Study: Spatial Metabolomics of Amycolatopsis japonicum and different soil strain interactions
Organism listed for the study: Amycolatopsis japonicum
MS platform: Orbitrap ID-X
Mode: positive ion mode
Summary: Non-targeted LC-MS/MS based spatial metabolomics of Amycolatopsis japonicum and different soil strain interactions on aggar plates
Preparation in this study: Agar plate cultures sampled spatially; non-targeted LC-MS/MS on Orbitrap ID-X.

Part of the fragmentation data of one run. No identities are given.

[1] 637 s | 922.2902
mz,intensity
149.0443,13
167.0551,5
223.0633,12
225.0426,8
268.9777,13
281.0511,18
285.0096,40
299.0616,35
303.0193,4
341.0180,20
355.0693,100
359.0281,45
371.1007,31
373.0807,4
415.0376,4
429.0882,25
445.1194,11

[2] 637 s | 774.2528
mz,intensity
91.0568,8
149.0441,10
167.0548,4
223.0630,14
225.0428,8
268.9780,14
281.0508,20
285.0095,38
297.0820,5
299.0616,37
341.0177,17
355.0692,100
359.0279,39
371.1005,34
373.0797,6
429.0882,23
445.1182,8

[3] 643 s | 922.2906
mz,intensity
149.0445,12
223.0636,10
225.0430,9
268.9779,10
281.0512,20
285.0100,42
299.0620,35
324.9869,4
341.0179,17
355.0697,100
359.0281,47
371.1007,29
373.0801,5
429.0889,30
445.1209,8

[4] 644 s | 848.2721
mz,intensity
149.0448,16
223.0638,15
225.0430,12
268.9785,16
281.0516,21
285.0100,48
286.0105,22
299.0621,39
300.0629,19
341.0179,18
355.0697,100
356.0703,75
359.0283,43
360.0285,28
371.1008,31
372.1013,24
429.0889,24
430.0895,25

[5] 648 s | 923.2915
mz,intensity
149.0443,16
223.0631,14
225.0427,12
268.9781,16
281.0511,17
285.0095,39
286.0101,18
299.0616,38
300.0623,17
341.0170,14
355.0691,100
356.0698,60
359.0276,42
360.0279,22
371.1002,28
372.1011,18
429.0881,20
430.0886,21

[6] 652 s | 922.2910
mz,intensity
149.0442,19
223.0633,15
268.9778,12
281.0515,18
285.0098,45
287.0072,13
299.0618,38
341.0179,14
355.0696,100
356.0704,35
357.0677,40
359.0283,44
360.0281,14
361.0264,18
371.1005,29
373.0968,15
429.0891,26
431.0880,17

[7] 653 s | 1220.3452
mz,intensity
149.0444,22
221.0845,9
223.0634,13
225.0431,15
268.9781,14
281.0511,24
285.0099,52
286.0105,17
299.0620,45
300.0630,15
341.0179,21
355.0693,100
356.0706,41
359.0280,58
360.0284,18
371.1003,24
429.0887,34
430.0888,23

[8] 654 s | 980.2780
mz,intensity
149.0443,47
167.0550,14
221.0843,49
225.0425,27
227.0224,9
239.0947,36
281.0513,41
285.0096,24
295.1035,12
299.0618,100
341.0175,25
344.9757,18
355.0695,75
359.0279,66
415.0367,24
418.9949,7
429.0887,49
503.1081,21

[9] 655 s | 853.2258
mz,intensity
285.0096,16
286.0099,13
287.0074,22
299.0620,13
300.0621,15
301.0592,23
355.0694,27
356.0698,35
357.0674,67
358.0675,49
359.0662,22
361.0258,25
362.0260,20
373.0986,22
374.0988,16
431.0874,15
432.0880,15
853.2258,100

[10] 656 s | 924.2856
mz,intensity
133.0858,51
149.0448,19
223.0638,15
268.9788,15
281.0522,21
285.0104,46
299.0625,41
341.0181,17
355.0703,100
356.0709,40
357.0686,46
359.0288,46
360.0291,17
361.0267,20
371.1014,30
373.0972,14
429.0900,26
431.0874,17

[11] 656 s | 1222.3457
mz,intensity
149.0445,27
225.0427,14
268.9779,14
281.0511,25
285.0097,45
299.0619,48
300.0624,13
341.0175,21
355.0693,100
356.0701,43
357.0676,32
359.0279,58
360.0284,20
361.0257,14
371.1006,25
429.0883,29
430.0888,17
431.0865,13

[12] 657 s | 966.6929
mz,intensity
131.0711,8
133.0867,100
175.0978,7
177.1134,25
221.1405,9
265.1663,4
309.1940,4
767.4698,32
966.7013,28

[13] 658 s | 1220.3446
mz,intensity
149.0444,18
167.0551,6
221.0843,9
223.0636,9
225.0429,12
239.0951,7
268.9780,14
281.0512,20
285.0098,42
299.0619,42
324.9863,5
341.0182,19
355.0696,100
359.0283,54
371.1009,26
415.0369,8
429.0885,35
445.1212,7

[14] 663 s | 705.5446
mz,intensity
87.0451,8
89.0607,100
90.0642,25
91.0652,9
133.0878,50
134.0912,21
135.0927,10
177.1151,10
178.1184,5
504.3166,4
505.3204,15
506.3233,15

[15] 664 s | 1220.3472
mz,intensity
149.0444,23
223.0634,10
225.0427,14
268.9783,15
281.0510,20
285.0096,49
286.0103,13
299.0617,47
300.0624,15
341.0174,19
355.0690,100
356.0696,39
359.0276,51
360.0278,23
371.1002,23
372.1015,8
429.0879,29
430.0890,19

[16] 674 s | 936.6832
mz,intensity
131.0710,9
133.0866,100
134.0900,15
175.0979,7
177.1135,25
178.1168,5
221.1402,7
265.1652,4
723.4434,11
724.4462,25

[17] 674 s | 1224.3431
mz,intensity
149.0444,30
281.0515,24
285.0099,56
286.0100,27
287.0075,32
299.0620,54
300.0622,29
301.0597,29
355.0693,100
356.0703,66
357.0678,79
358.0675,24
359.0277,54
360.0281,37
361.0257,41
371.1010,23
429.0887,25
431.0873,31

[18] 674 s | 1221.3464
mz,intensity
149.0438,32
268.9775,18
281.0506,25
285.0094,57
286.0095,25
299.0614,49
300.0620,27
341.0171,22
355.0689,100
356.0699,67
357.0672,46
359.0275,58
360.0281,34
361.0260,24
371.1006,21
429.0881,29
430.0892,24
431.0870,20

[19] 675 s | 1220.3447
mz,intensity
149.0448,17
167.0554,6
221.0845,8
223.0638,8
225.0429,12
239.0952,6
268.9781,14
281.0514,22
285.0098,43
299.0618,42
341.0175,20
344.9757,5
355.0692,100
359.0277,52
371.1003,24
415.0360,7
429.0880,33
445.1193,9

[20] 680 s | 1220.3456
mz,intensity
149.0449,23
223.0640,9
225.0434,16
268.9785,16
281.0518,22
285.0102,47
286.0107,13
299.0622,46
300.0630,14
341.0182,22
355.0698,100
356.0704,44
359.0283,56
360.0286,21
371.1009,22
372.1020,11
429.0888,32
430.0896,18

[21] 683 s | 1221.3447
mz,intensity
149.0458,39
281.0539,32
285.0122,69
286.0128,31
287.0105,35
299.0645,58
300.0655,31
301.0624,34
355.0725,100
356.0731,70
357.0708,90
358.0703,24
359.0311,61
360.0317,42
361.0296,50
429.0926,28
430.0937,25
431.0910,33

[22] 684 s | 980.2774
mz,intensity
149.0443,60
167.0551,19
221.0842,52
225.0426,39
239.0945,40
281.0511,53
282.0518,23
285.0096,26
299.0617,100
300.0623,40
341.0174,24
355.0693,71
356.0701,41
359.0278,66
360.0279,34
415.0355,19
429.0883,41
430.0900,33

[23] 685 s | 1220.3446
mz,intensity
149.0447,16
167.0554,5
221.0844,8
223.0637,8
225.0431,13
239.0950,6
268.9784,14
281.0515,20
285.0099,41
299.0620,38
324.9867,5
341.0178,20
355.0696,100
359.0281,53
371.1007,23
415.0369,7
429.0887,34
445.1198,8

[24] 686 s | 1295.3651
mz,intensity
149.0457,25
225.0449,13
281.0537,27
285.0121,60
286.0121,14
299.0642,57
341.0213,23
355.0724,100
356.0729,44
359.0311,60
360.0311,19
371.1035,17
429.0927,32
430.0910,17
541.1251,24
542.1245,16
543.1232,16
1227.3075,60

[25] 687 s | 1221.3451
mz,intensity
149.0441,34
281.0511,26
285.0097,53
286.0101,27
287.0075,29
299.0619,54
300.0625,27
301.0595,32
355.0695,100
356.0702,69
357.0677,80
358.0678,24
359.0278,54
360.0284,39
361.0262,49
371.1009,22
429.0889,25
431.0874,31

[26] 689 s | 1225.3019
mz,intensity
149.0440,4
281.0507,3
285.0094,6
286.0097,4
287.0070,4
299.0614,6
300.0622,4
301.0594,4
355.0687,10
356.0693,8
357.0668,11
358.0671,5
359.0269,5
360.0275,4
361.0254,6
430.0888,3
431.0864,4
1225.2964,100

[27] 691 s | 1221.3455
mz,intensity
149.0445,24
225.0428,16
268.9780,17
281.0511,23
285.0097,49
286.0101,14
299.0618,46
300.0624,14
341.0176,21
355.0693,100
356.0699,40
357.0675,29
359.0277,54
360.0281,21
361.0258,16
371.1005,23
429.0883,28
430.0891,15

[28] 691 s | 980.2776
mz,intensity
149.0448,45
167.0556,16
221.0847,54
225.0432,34
227.0225,9
239.0952,42
268.9787,9
281.0519,48
285.0101,24
295.1038,9
299.0623,100
341.0183,26
344.9764,17
355.0699,77
359.0284,70
415.0369,25
429.0889,54
503.1075,21

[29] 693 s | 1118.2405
mz,intensity
149.0448,100
167.0556,35
221.0847,69
225.0433,23
239.0953,50
299.0620,29
418.9977,25
534.9713,27
594.9410,23
596.9365,23
656.9034,23
728.9268,24
729.9235,31
730.9213,53
744.9717,27
817.9933,26
818.9939,52
907.0607,32

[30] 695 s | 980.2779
mz,intensity
149.0448,47
167.0556,17
221.0846,50
225.0431,32
227.0222,11
239.0951,44
268.9784,9
281.0515,46
285.0100,23
299.0622,100
341.0180,26
344.9761,21
355.0697,71
359.0283,76
415.0369,25
418.9953,11
429.0889,50
503.1071,23

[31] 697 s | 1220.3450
mz,intensity
149.0447,18
167.0553,6
221.0845,8
223.0637,8
225.0430,14
239.0950,6
268.9784,14
281.0515,22
285.0100,44
299.0620,42
324.9868,6
341.0179,22
355.0697,100
359.0282,54
371.1009,23
415.0369,7
429.0888,34
445.1200,8

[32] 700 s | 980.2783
mz,intensity
149.0445,58
221.0843,50
225.0429,36
239.0946,42
281.0511,50
285.0098,28
299.0617,100
300.0620,29
301.0597,27
355.0690,72
356.0692,27
357.0675,27
359.0276,63
360.0280,21
361.0257,23
415.0360,21
429.0880,39
431.0862,22

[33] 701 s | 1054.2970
mz,intensity
149.0443,36
167.0549,14
221.0843,51
225.0429,26
239.0945,35
268.9789,8
281.0511,40
285.0097,25
295.1046,9
299.0616,74
341.0174,19
344.9749,13
355.0694,100
359.0280,42
415.0363,21
418.9960,8
429.0888,25
503.1061,10

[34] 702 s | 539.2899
mz,intensity
89.0589,10
133.0848,6
281.2931,17
282.2777,38
282.3013,12
283.2809,100
284.2834,56
299.3037,12
300.3067,32
301.3102,18
539.2847,17

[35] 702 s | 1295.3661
mz,intensity
149.0442,32
221.0844,17
225.0423,19
239.0947,14
268.9781,16
281.0509,27
285.0096,56
299.0617,59
341.0175,20
355.0693,100
356.0703,36
357.0668,28
359.0277,63
360.0278,20
361.0263,17
371.1005,24
429.0877,29
1228.2946,33

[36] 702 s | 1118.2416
mz,intensity
149.0447,100
167.0553,33
221.0846,68
225.0433,23
239.0952,55
299.0618,25
418.9949,22
460.9502,23
534.9708,24
594.9409,25
596.9373,28
728.9228,26
729.9218,26
730.9210,44
744.9736,36
817.9868,22
818.9934,48
907.0602,33

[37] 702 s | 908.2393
mz,intensity
149.0443,19
221.0844,7
223.0639,16
225.0426,17
268.9783,11
281.0512,23
285.0099,39
299.0620,43
341.0172,16
344.9759,7
355.0694,100
359.0280,37
371.1010,29
415.0370,10
418.9965,12
429.0895,26
475.0029,8
489.0567,7

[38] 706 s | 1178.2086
mz,intensity
149.0447,98
167.0555,38
221.0845,64
239.0947,50
299.0603,26
418.9969,35
460.9526,33
534.9715,28
610.9889,24
670.9567,36
788.8957,31
789.8930,44
790.8893,100
804.9390,44
877.9619,25
878.9584,79
893.0068,27
967.0303,75

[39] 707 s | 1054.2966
mz,intensity
149.0442,53
167.0549,19
221.0839,57
225.0426,43
239.0945,46
281.0510,42
285.0095,30
299.0616,89
300.0617,30
301.0602,23
355.0692,100
356.0697,42
357.0669,34
359.0274,44
361.0258,20
415.0374,16
429.0885,24
431.0868,17

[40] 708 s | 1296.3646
mz,intensity
149.0443,25
221.0838,15
225.0430,14
268.9783,17
281.0508,24
285.0096,47
299.0617,43
300.0619,12
341.0169,21
355.0692,100
356.0700,39
357.0669,25
359.0278,55
360.0282,22
371.1006,19
429.0876,26
430.0890,15
1228.2939,19

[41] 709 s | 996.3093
mz,intensity
149.0444,16
167.0548,5
223.0634,10
225.0425,10
268.9778,12
281.0515,14
285.0098,40
299.0618,38
341.0179,19
344.9769,5
355.0695,100
359.0278,47
371.1007,28
415.0352,6
429.0880,30
445.1198,9

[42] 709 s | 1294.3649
mz,intensity
149.0447,20
221.0848,11
225.0430,15
268.9786,13
281.0511,21
285.0097,43
299.0620,43
324.9874,7
341.0168,16
355.0694,100
359.0277,53
371.1003,18
415.0369,9
429.0883,33
445.1198,9
541.1193,9
542.1183,7
1226.2930,22

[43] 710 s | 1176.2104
mz,intensity
149.0447,76
167.0555,28
221.0845,59
239.0951,41
299.0622,26
344.9763,20
400.9854,20
418.9967,50
460.9516,44
534.9702,53
594.9370,22
668.9568,44
714.8698,27
742.9753,39
788.8908,100
802.9410,48
876.9606,77
965.0297,52

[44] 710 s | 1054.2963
mz,intensity
149.0446,37
167.0553,14
221.0842,46
225.0428,31
227.0220,9
239.0947,36
268.9779,9
281.0511,36
285.0097,22
295.1031,9
299.0618,73
341.0170,16
344.9755,14
355.0689,100
359.0276,43
415.0366,19
429.0880,33
503.1061,10

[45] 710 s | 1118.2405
mz,intensity
149.0446,100
167.0552,41
221.0845,73
225.0433,30
239.0952,59
281.0510,20
418.9957,27
460.9525,28
534.9700,27
594.9368,30
596.9366,33
610.9922,21
728.9208,20
729.9250,22
730.9216,62
744.9717,31
818.9920,58
907.0594,34

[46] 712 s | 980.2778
mz,intensity
149.0446,50
167.0552,15
221.0843,52
225.0430,37
227.0221,13
239.0948,41
281.0512,47
285.0098,24
295.1032,10
299.0618,100
341.0179,23
344.9757,18
355.0691,75
359.0278,69
415.0366,27
418.9931,9
429.0884,56
503.1069,22

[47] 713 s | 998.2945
mz,intensity
149.0444,21
167.0549,7
221.0844,9
223.0632,13
225.0426,13
239.0944,7
268.9776,11
281.0511,22
285.0094,45
299.0617,42
341.0183,18
355.0691,100
356.0696,7
357.0681,8
359.0276,47
371.1006,28
429.0878,29
445.1197,10

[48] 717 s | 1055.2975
mz,intensity
149.0444,54
167.0554,18
221.0845,59
222.0848,16
225.0428,43
239.0949,52
281.0516,38
285.0101,30
299.0621,85
300.0631,34
344.9764,18
355.0699,100
356.0705,53
359.0287,46
360.0290,24
415.0377,17
429.0891,31
430.0913,18

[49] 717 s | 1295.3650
mz,intensity
149.0443,29
225.0427,17
268.9784,16
281.0511,24
285.0100,50
286.0106,11
299.0621,50
300.0626,12
341.0172,22
355.0696,100
356.0700,35
357.0674,29
359.0283,55
360.0285,18
361.0267,12
371.1002,21
429.0888,28
430.0884,12

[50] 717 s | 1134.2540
mz,intensity
149.0447,100
167.0552,37
221.0847,80
239.0952,46
299.0619,38
344.9761,35
359.0281,26
418.9965,32
460.9520,44
534.9703,47
594.9384,52
608.9908,29
654.9051,36
668.9550,27
728.9221,84
742.9764,51
816.9929,67
905.0624,43

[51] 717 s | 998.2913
mz,intensity
149.0448,20
167.0555,7
221.0851,7
223.0639,12
225.0432,11
268.9787,11
281.0515,18
285.0100,40
299.0620,41
341.0182,17
355.0696,100
356.0706,10
357.0679,8
359.0282,50
371.1009,28
415.0354,7
429.0888,32
445.1203,10

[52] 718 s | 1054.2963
mz,intensity
149.0445,39
167.0552,14
221.0844,45
225.0428,29
227.0220,9
239.0947,39
281.0512,36
285.0098,24
295.1024,8
299.0616,71
341.0166,15
344.9752,15
355.0691,100
359.0278,42
415.0356,19
418.9943,10
429.0879,27
503.1071,9

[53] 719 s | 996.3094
mz,intensity
149.0444,12
167.0550,5
223.0636,9
225.0432,10
268.9782,8
281.0512,24
285.0100,38
299.0617,36
324.9878,5
341.0177,20
355.0695,100
359.0280,49
371.1005,27
373.0813,5
415.0339,5
429.0883,27
445.1199,9

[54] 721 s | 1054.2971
mz,intensity
149.0448,51
167.0555,19
221.0845,56
225.0430,31
239.0950,45
281.0515,44
282.0524,14
285.0099,24
299.0620,78
300.0628,27
301.0596,22
355.0695,100
356.0702,38
357.0670,38
359.0280,41
360.0288,16
361.0257,19
429.0884,23

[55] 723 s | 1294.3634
mz,intensity
149.0445,21
167.0552,7
221.0846,9
223.0636,8
225.0430,15
239.0946,7
268.9777,12
281.0513,22
285.0098,44
299.0618,43
341.0168,22
344.9762,7
355.0689,100
359.0278,51
371.1003,22
415.0360,7
429.0879,34
1226.3004,7

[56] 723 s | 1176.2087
mz,intensity
149.0447,78
167.0555,24
221.0846,45
239.0948,42
299.0620,24
400.9865,21
418.9958,39
460.9520,50
534.9700,58
594.9377,29
654.9045,22
668.9564,46
714.8714,24
742.9747,35
788.8903,100
802.9416,41
876.9587,66
965.0298,56

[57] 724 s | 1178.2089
mz,intensity
149.0447,100
167.0553,34
221.0848,50
239.0949,38
299.0620,22
418.9958,26
460.9540,22
534.9719,23
536.9688,23
668.9591,24
670.9548,26
744.9737,28
788.8946,32
789.8899,34
790.8885,74
804.9418,24
878.9586,57
967.0292,56

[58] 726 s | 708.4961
mz,intensity
89.0613,37
117.0928,4
133.0885,28
177.1150,6
327.2089,18
383.1502,10
439.2138,32
495.1889,6
495.2775,100
551.3411,59
607.4056,52
663.4691,38

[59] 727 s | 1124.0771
mz,intensity
559.5170,96
587.5480,100

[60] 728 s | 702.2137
mz,intensity
87.0451,10
89.0608,100
133.0878,65
177.1150,14
221.1421,4
299.0671,4
355.0759,11
359.0338,6
503.3150,25
